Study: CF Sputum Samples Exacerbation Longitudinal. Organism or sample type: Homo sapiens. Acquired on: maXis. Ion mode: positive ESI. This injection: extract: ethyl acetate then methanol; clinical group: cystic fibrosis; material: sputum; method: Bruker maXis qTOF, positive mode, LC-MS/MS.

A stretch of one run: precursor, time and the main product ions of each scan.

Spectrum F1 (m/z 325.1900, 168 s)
>25%: [129.103 226.124 136.076 120.081 157.134 141.105 112.087 130.089 229.117 118.085 225.102 268.179 110.064 181.071]

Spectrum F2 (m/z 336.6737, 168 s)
>25%: [136.077 170.092 129.104 110.071 299.137 255.140 281.126 120.080]
5-25%: [285.208 186.129 300.140 130.087 257.158 139.091]

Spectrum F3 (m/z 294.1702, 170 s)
>25%: [110.072 129.103 136.077 167.091 229.153 122.073 210.127 195.089 261.919]
5-25%: [171.079 141.105 282.175 166.064 166.087]

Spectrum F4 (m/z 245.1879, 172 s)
>25%: [120.083 154.020 170.060 132.083 130.065 108.055 152.037 96.996 172.052 158.971 171.060 121.088 129.104 185.027]

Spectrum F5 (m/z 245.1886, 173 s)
>25%: [110.071 132.106 140.009 130.066 121.992 120.081 173.036 192.961 172.065 142.085 194.912 131.019 139.088 165.004]

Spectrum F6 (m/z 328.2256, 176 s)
>25%: [215.141 110.073 129.100 120.080 209.098 186.074 240.150 136.078 186.091 112.086 226.116 119.047 178.063 302.138]

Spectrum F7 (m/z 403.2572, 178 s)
>25%: [143.119 129.104 120.082 173.130 110.070 171.113]
5-25%: [215.139 227.099 201.125 127.086 141.101 130.048 136.078 173.098]

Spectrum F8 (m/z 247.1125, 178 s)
>25%: [97.995 110.068 211.091 230.936 159.078 162.110 116.015 120.083 203.053 185.028 127.083 160.024 201.087 165.078]

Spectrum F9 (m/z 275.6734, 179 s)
>25%: [110.072 235.120 166.062 209.105 207.125 129.103 181.110 120.081 162.104]
5-25%: [227.113 111.074 136.086 134.946 194.940]

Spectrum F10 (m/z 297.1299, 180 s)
>25%: [120.080 129.103 104.052 103.055 119.050 158.068 110.071 147.085 173.128 268.062 121.998 117.044 152.056 199.113]

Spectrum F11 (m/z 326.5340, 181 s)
>25%: [136.077 129.103 120.081 156.078]
5-25%: [110.071 155.085 157.078 275.137 300.158 264.104 242.130 209.098 187.072 147.045]

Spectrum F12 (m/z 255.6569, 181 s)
>25%: [223.156 110.073 251.152 178.136]
5-25%: [138.067 123.055 252.155 209.086 197.130 233.140 153.109 183.147 132.102 236.949]
